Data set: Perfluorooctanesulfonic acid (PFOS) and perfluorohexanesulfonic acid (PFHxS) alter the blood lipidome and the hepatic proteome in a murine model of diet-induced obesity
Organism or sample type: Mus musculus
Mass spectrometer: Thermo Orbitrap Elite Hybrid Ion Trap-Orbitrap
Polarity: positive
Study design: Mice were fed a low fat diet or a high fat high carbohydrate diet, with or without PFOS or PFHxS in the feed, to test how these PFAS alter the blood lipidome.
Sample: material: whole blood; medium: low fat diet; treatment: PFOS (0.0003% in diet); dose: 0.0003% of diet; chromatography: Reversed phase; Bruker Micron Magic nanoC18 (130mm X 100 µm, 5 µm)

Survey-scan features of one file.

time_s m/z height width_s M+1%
3155 677.296 1.4e3 86 -
3155 567.069 9.7e2 61 -
3155 640.088 9.6e2 29 -
3155 523.114 9.2e2 66 -
3158 506.360 9.6e3 57 -
3158 577.518 6.5e3 68 37
3158 357.146 5.6e3 73 -
3158 479.332 4.5e3 56 -
3158 490.114 4.2e3 43 -
3158 625.085 2.8e3 40 -
3158 465.250 2.5e3 60 -
3158 439.341 2.4e3 100 -
3158 409.175 1.3e3 35 -
3158 408.909 1.2e3 54 -
3158 755.619 8.6e2 25 -
3158 599.502 7.7e2 42 -
3161 507.121 5.7e3 48 21
3161 516.305 4.3e3 36 28
3161 597.059 3.2e3 66 42
3161 371.263 1.0e3 33 -
3161 571.550 9.5e2 22 -
3161 822.562 8.5e2 25 -
3163 570.281 1.6e3 88 -
3163 646.262 1.3e3 20 -
3163 569.267 1.2e3 61 -
3163 914.143 1.1e3 70 -
3163 575.095 1.1e3 55 -
3166 459.906 6.5e3 51 -
3166 400.078 3.1e3 47 -
3166 351.130 3.0e3 51 -
3166 597.928 2.6e3 39 -
3166 620.943 2.1e3 39 -
3166 435.308 1.2e3 69 -
3166 800.578 1.2e3 87 -
3166 487.105 1.0e3 23 -
3167 357.071 1.2e4 22 -
3167 544.908 8.1e3 33 -
3167 579.917 3.7e3 31 -
3167 392.157 3.2e3 43 -
3167 477.916 2.4e3 60 -
3167 554.853 2.3e3 48 -
3167 539.953 1.9e3 85 -
3167 410.167 1.8e3 40 -
3167 542.120 1.6e3 68 -
3167 664.417 1.5e3 111 -
3167 508.339 1.4e3 57 -
3167 708.541 1.2e3 28 -
3167 358.150 1.0e3 33 -
3167 592.263 1.0e3 45 -
3167 572.864 9.7e2 60 -
3167 491.117 9.2e2 17 -
3172 441.240 4.6e3 31 24
3172 507.247 3.1e3 34 -
3172 528.271 2.6e3 39 -
3172 383.156 1.3e3 55 -
3172 599.252 1.3e3 86 -
3172 792.244 1.1e3 80 -
3172 543.118 1.0e3 53 -
3172 727.369 9.6e2 47 -
3172 599.056 8.7e2 25 -
3174 603.533 5.2e3 68 44
3174 433.088 4.9e3 16 -
3174 696.278 4.3e3 31 38
3174 568.264 4.1e3 57 -
3174 655.314 3.7e3 91 42
3174 507.363 2.7e3 56 -
3174 479.186 2.1e3 38 -
3174 798.562 1.2e3 127 -
3174 650.438 1.2e3 50 -
3174 732.608 1.1e3 33 -
3174 689.558 9.9e2 87 -
3174 754.536 9.9e2 29 -
3174 394.301 9.9e2 27 -
3174 367.882 9.7e2 26 -
3174 594.375 9.6e2 34 -
3174 381.297 9.5e2 10 -
3175 418.880 1.1e4 43 -
3175 436.890 6.9e3 40 -
3175 369.140 2.5e3 45 -
3175 365.145 2.3e3 47 -
3175 570.545 2.0e3 98 -
3175 630.553 1.2e3 31 -
3175 584.229 1.0e3 47 -
3175 621.301 8.0e2 34 -
3177 425.288 4.4e3 55 -
3177 424.897 3.7e3 62 -
3177 636.422 1.9e3 78 -
3177 629.549 1.7e3 83 -
3177 581.284 1.5e3 25 -
3177 359.239 1.4e3 102 -
3177 465.083 1.3e3 53 -
3177 560.132 1.2e3 28 -
3177 414.063 1.2e3 27 -
3177 814.558 1.1e3 113 -
3177 503.857 8.6e2 25 -
3177 816.639 8.0e2 31 -
3181 774.564 1.4e3 116 -
3181 698.294 1.3e3 45 -
3181 633.149 1.3e3 40 -
3181 764.522 8.1e2 29 -
